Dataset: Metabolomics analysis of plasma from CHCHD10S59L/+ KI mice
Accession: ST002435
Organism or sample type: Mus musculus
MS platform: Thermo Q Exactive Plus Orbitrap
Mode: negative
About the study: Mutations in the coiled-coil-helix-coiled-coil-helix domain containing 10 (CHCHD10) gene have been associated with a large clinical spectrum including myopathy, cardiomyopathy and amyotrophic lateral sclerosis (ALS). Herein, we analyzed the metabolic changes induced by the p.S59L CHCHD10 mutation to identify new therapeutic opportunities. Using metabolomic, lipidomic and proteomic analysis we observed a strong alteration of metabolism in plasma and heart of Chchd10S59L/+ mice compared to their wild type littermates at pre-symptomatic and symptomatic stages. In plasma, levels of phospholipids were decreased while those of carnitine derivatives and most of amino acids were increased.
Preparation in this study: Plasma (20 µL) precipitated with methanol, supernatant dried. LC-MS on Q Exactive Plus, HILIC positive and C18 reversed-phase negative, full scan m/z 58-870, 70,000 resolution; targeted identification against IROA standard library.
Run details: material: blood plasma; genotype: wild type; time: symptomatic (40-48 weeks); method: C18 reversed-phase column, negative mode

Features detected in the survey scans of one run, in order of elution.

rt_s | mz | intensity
873 | 90.932 | 2.8e5
873 | 145.923 | 2.5e5
873 | 650.869 | 2.2e5
873 | 100.932 | 2.2e5
873 | 337.239 | 2.3e5
873 | 802.562 | 2.0e5
873 | 224.185 | 1.9e5
874 | 595.382 | 4.7e5
874 | 698.321 | 3.3e5
874 | 217.952 | 2.0e5
874 | 419.242 | 1.9e5
874 | 173.925 | 3.2e5
874 | 187.941 | 2.7e5
875 | 373.236 | 4.2e5
875 | 718.431 | 2.6e5
875 | 662.366 | 2.2e5
875 | 710.462 | 2.2e5
875 | 740.473 | 3.1e5
876 | 453.272 | 2.5e5
876 | 115.907 | 2.3e5
876 | 724.442 | 3.7e5
876 | 426.172 | 2.0e5
876 | 431.175 | 2.0e5
877 | 184.915 | 3.4e5
877 | 553.199 | 9.3e5
877 | 783.433 | 2.1e5
877 | 648.461 | 2.0e5
877 | 653.475 | 7.0e5
877 | 721.463 | 4.6e5
877 | 789.450 | 3.2e5
877 | 585.487 | 9.6e5
877 | 715.446 | 3.5e5
878 | 327.255 | 8.2e5
878 | 563.505 | 6.2e5
878 | 646.428 | 5.3e5
878 | 662.423 | 4.4e5
878 | 647.458 | 4.3e5
878 | 379.180 | 3.8e5
878 | 479.195 | 1.1e6
878 | 736.139 | 6.8e5
878 | 621.187 | 5.4e5
878 | 689.174 | 2.6e5
878 | 395.229 | 2.2e5
878 | 615.170 | 4.7e5
878 | 102.956 | 4.5e5
878 | 114.989 | 2.3e5
878 | 355.265 | 5.4e5
879 | 410.177 | 3.5e5
879 | 547.182 | 6.3e5
879 | 426.172 | 2.8e5
879 | 751.145 | 2.0e5
879 | 429.179 | 4.1e5
879 | 683.157 | 2.2e5
879 | 599.374 | 2.0e5
881 | 468.183 | 4.2e5
881 | 760.440 | 2.6e5
881 | 637.354 | 6.2e5
881 | 737.142 | 3.9e5
881 | 772.326 | 3.0e5
881 | 705.341 | 3.0e5
881 | 718.431 | 2.1e5
881 | 848.530 | 2.1e5
882 | 331.265 | 1.1e6
883 | 118.926 | 3.6e5
884 | 100.925 | 4.8e5
884 | 429.155 | 3.6e5
884 | 608.319 | 3.4e5
884 | 361.167 | 1.1e6
884 | 754.489 | 8.3e5
884 | 722.462 | 2.9e5
884 | 328.904 | 2.0e5
886 | 362.171 | 2.0e5
888 | 832.536 | 3.3e5
888 | 732.447 | 2.5e5
888 | 832.608 | 2.4e5
888 | 327.255 | 1.0e6
888 | 582.378 | 7.6e5
888 | 866.578 | 2.7e5
889 | 131.943 | 1.1e6
889 | 313.239 | 8.1e5
889 | 834.552 | 7.1e5
889 | 830.593 | 2.7e5
889 | 114.989 | 2.4e5
889 | 802.562 | 3.3e5
890 | 307.265 | 6.8e5
890 | 835.556 | 3.2e5
891 | 467.287 | 2.8e5
892 | 407.317 | 5.6e5
892 | 89.023 | 9.7e5
892 | 433.334 | 3.4e5
892 | 97.930 | 2.1e5
894 | 850.546 | 3.3e5
895 | 357.280 | 2.1e5
895 | 173.925 | 4.3e5
896 | 114.933 | 5.1e5
896 | 830.521 | 3.7e5
896 | 353.270 | 8.8e5
897 | 339.254 | 3.6e5
897 | 437.307 | 1.1e6
897 | 355.322 | 5.9e5
897 | 858.552 | 2.6e5
898 | 554.383 | 2.1e5
898 | 465.305 | 2.4e5
898 | 97.930 | 2.3e5
898 | 804.576 | 2.0e5
900 | 115.932 | 2.7e5
900 | 597.305 | 2.5e5
901 | 724.874 | 2.0e5
901 | 100.932 | 5.2e5
901 | 718.857 | 2.8e5
903 | 856.536 | 3.5e5
903 | 449.295 | 2.3e5
903 | 753.160 | 1.9e5
904 | 431.195 | 3.9e5
904 | 515.122 | 4.3e5
904 | 617.185 | 3.9e5
904 | 549.198 | 3.8e5
904 | 691.190 | 2.6e5
904 | 555.215 | 4.8e5
904 | 428.187 | 3.3e5
904 | 412.193 | 2.7e5
904 | 419.240 | 8.4e5
904 | 481.210 | 4.4e5
904 | 623.202 | 3.7e5
904 | 329.270 | 2.2e5
905 | 413.223 | 6.4e5
905 | 487.227 | 5.9e5
905 | 685.173 | 2.3e5
905 | 381.196 | 2.0e5
906 | 146.960 | 4.4e5
906 | 470.198 | 5.1e5
907 | 117.918 | 1.2e6
907 | 97.930 | 2.1e5
907 | 100.932 | 2.1e5
907 | 375.294 | 4.9e5
908 | 448.138 | 7.3e5
908 | 569.366 | 5.6e5
908 | 359.190 | 4.9e5
908 | 89.023 | 8.6e5
908 | 596.394 | 2.8e5
908 | 665.070 | 2.2e5
909 | 114.989 | 1.9e5
909 | 465.305 | 2.7e5
909 | 802.561 | 2.0e5
909 | 636.350 | 2.8e5
911 | 114.933 | 5.9e5
911 | 100.925 | 5.3e5
911 | 100.932 | 7.6e5
911 | 309.280 | 6.7e5
912 | 409.206 | 1.2e6
912 | 383.190 | 6.0e5
912 | 256.156 | 4.3e5
912 | 224.129 | 3.9e5
912 | 134.894 | 2.9e5
912 | 97.930 | 2.4e5
912 | 133.922 | 2.3e5
912 | 454.204 | 1.9e5
912 | 449.151 | 4.3e5
912 | 146.960 | 4.8e5
912 | 114.989 | 2.3e5
913 | 580.340 | 2.4e5
914 | 860.567 | 7.3e5
914 | 861.571 | 3.8e5
914 | 115.932 | 2.7e5
915 | 409.312 | 3.7e5
915 | 223.181 | 1.1e6
916 | 862.581 | 3.1e5
917 | 131.034 | 4.3e5
919 | 498.290 | 5.7e5
919 | 224.185 | 1.9e5
920 | 115.932 | 2.6e5
921 | 858.552 | 1.2e6
921 | 355.286 | 4.9e5
921 | 115.907 | 2.7e5
922 | 830.593 | 2.2e5
923 | 237.117 | 3.8e5
924 | 341.270 | 2.7e5
924 | 131.943 | 9.5e5
925 | 326.188 | 5.8e5
925 | 664.066 | 4.9e5
925 | 393.172 | 3.1e5
925 | 97.930 | 2.1e5
925 | 383.354 | 2.7e5
927 | 619.422 | 2.2e5
928 | 192.928 | 3.3e5
929 | 114.933 | 4.2e5
930 | 564.348 | 3.0e5
931 | 417.341 | 4.9e5
933 | 844.572 | 5.2e5
933 | 84.989 | 3.9e5
933 | 804.576 | 2.0e5
935 | 845.576 | 2.2e5
935 | 114.989 | 1.9e5
936 | 603.374 | 2.5e5
939 | 820.572 | 3.9e5
939 | 92.928 | 2.1e5
939 | 114.989 | 1.9e5
940 | 472.232 | 2.0e5
940 | 90.932 | 4.6e5
940 | 821.576 | 2.1e5
